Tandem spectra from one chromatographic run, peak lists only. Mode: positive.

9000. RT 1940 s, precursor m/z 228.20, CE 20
mz	Intensity
109.11	390
95.09	999
83.09	576
81.07	595
67.06	435

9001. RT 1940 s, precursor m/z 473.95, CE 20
mz	Intensity
473.97	999

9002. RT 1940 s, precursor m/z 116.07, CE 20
mz	Intensity
72.08	999
70.07	314

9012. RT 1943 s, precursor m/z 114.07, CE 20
mz	Intensity
114.07	755
70.07	999

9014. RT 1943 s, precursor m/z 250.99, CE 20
mz	Intensity
251.00	583
241.99	999
223.98	759
196.97	428

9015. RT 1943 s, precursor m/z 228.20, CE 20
mz	Intensity
193.17	315
109.11	539
95.09	999
81.07	563
67.06	519

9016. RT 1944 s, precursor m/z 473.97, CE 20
mz	Intensity
473.97	999
464.96	867

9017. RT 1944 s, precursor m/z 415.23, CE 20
mz	Intensity
119.09	999

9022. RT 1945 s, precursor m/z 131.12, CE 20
mz	Intensity
86.10	999
84.08	171

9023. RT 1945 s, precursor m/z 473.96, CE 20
mz	Intensity
473.96	999
464.97	755

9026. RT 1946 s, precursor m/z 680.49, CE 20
mz	Intensity
665.47	137
664.47	479
663.47	999
608.40	81
607.40	171

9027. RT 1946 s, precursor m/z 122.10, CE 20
mz	Intensity
122.10	999

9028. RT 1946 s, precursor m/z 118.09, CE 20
mz	Intensity
72.08	999

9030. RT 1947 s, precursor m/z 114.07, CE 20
mz	Intensity
114.07	984
70.07	999

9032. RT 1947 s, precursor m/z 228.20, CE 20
mz	Intensity
109.11	534
97.11	267
95.09	999
83.09	343
81.07	516

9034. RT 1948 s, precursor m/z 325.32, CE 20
mz	Intensity
311.30	999

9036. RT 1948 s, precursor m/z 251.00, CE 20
mz	Intensity
250.99	713
241.99	999
223.98	931
196.97	654

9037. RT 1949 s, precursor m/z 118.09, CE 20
mz	Intensity
72.08	999

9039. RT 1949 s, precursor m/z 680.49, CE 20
mz	Intensity
665.47	94
664.47	428
663.47	999
607.39	179

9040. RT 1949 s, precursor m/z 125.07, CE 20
mz	Intensity
125.08	788
84.05	999

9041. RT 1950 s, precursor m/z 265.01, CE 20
mz	Intensity
251.99	351
250.99	999
241.99	549
223.98	659

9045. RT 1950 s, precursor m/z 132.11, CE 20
mz	Intensity
86.10	999

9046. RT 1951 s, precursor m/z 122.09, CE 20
mz	Intensity
122.10	999

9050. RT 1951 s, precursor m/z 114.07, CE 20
mz	Intensity
114.07	999
70.07	761

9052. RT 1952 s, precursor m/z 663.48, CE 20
mz	Intensity
663.46	999

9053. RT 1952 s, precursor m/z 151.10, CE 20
mz	Intensity
150.10	999

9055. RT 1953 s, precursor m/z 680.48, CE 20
mz	Intensity
665.47	142
664.47	497
663.46	999
608.41	130
607.40	246

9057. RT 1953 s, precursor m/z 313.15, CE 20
mz	Intensity
311.21	247
297.29	215
149.03	225
91.06	999

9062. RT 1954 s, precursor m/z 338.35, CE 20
mz	Intensity
338.35	999
97.11	509
90.06	766

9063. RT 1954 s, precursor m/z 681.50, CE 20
mz	Intensity
665.47	157
664.47	579
663.46	999
607.40	219

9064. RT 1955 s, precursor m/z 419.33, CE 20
mz	Intensity
171.14	999

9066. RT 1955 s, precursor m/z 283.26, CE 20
mz	Intensity
73.03	999

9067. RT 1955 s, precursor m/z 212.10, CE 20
mz	Intensity
212.10	999

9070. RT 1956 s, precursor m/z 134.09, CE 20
mz	Intensity
86.10	999

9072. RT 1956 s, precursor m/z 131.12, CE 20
mz	Intensity
131.12	190
89.08	205
86.10	999
69.07	173

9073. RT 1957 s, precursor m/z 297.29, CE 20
mz	Intensity
87.05	999

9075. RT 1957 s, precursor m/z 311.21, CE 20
mz	Intensity
311.21	524
149.03	347
91.06	999

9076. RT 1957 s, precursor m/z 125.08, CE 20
mz	Intensity
125.08	999

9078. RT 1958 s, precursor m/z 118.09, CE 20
mz	Intensity
72.08	999

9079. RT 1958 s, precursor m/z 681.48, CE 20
mz	Intensity
665.47	187
664.47	552
663.47	999
607.40	341

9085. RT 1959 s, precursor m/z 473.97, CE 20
mz	Intensity
473.97	999
464.96	772

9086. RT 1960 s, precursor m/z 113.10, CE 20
mz	Intensity
70.07	999

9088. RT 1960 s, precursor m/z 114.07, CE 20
mz	Intensity
114.07	812
70.07	999

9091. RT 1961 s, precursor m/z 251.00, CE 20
mz	Intensity
251.00	421
241.99	723
223.98	999
196.97	436

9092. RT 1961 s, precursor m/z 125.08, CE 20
mz	Intensity
125.08	999

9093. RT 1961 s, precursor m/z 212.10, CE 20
mz	Intensity
212.10	999

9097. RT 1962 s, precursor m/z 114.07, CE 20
mz	Intensity
114.07	870
70.07	999

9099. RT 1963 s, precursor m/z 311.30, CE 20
mz	Intensity
311.21	358
149.03	267
91.06	999

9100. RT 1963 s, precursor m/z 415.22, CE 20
mz	Intensity
119.09	999

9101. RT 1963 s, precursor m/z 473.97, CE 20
mz	Intensity
473.96	999

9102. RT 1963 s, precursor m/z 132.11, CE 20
mz	Intensity
89.08	208
86.10	999

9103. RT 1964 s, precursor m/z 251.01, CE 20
mz	Intensity
251.00	645
241.99	861
223.98	999
196.97	418

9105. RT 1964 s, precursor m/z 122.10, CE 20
mz	Intensity
122.10	999

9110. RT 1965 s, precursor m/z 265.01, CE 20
mz	Intensity
251.99	307
251.00	999
241.99	561
223.98	523

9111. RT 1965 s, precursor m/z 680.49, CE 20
mz	Intensity
665.47	155
664.47	557
663.47	999
607.41	213

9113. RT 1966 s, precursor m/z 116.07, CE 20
mz	Intensity
72.08	999
70.07	332

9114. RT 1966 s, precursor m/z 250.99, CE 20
mz	Intensity
250.99	632
241.99	999
223.98	959
196.97	417

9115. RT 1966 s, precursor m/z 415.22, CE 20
mz	Intensity
119.09	999

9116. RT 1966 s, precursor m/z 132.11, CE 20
mz	Intensity
86.10	999

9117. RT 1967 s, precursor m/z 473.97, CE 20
mz	Intensity
473.97	999
464.97	982

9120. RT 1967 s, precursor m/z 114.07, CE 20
mz	Intensity
114.07	965
70.07	999

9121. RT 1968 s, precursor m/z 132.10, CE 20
mz	Intensity
86.10	999

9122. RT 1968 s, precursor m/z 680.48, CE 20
mz	Intensity
665.48	187
664.47	604
663.46	999
608.40	134
607.40	313

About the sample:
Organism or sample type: Homo sapiens
Mass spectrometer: Bruker Impact II QqTOF
Study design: Serum metabolomics of adults with NAFLD-related cirrhosis, grouped as compensated or decompensated at baseline. The study asks whether serum metabolic signatures support gut microbial signatures of hepatic decompensation.
Run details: clinical group: compensated NAFLD-related cirrhosis; method: HILIC; SeQuant ZIC-pHILIC Column; Bruker Impact II QqTOF; material: serum; chromatography: HILIC; SeQuant ZIC-pHILIC Column
Data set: Cirrhosis-related metabolomics study
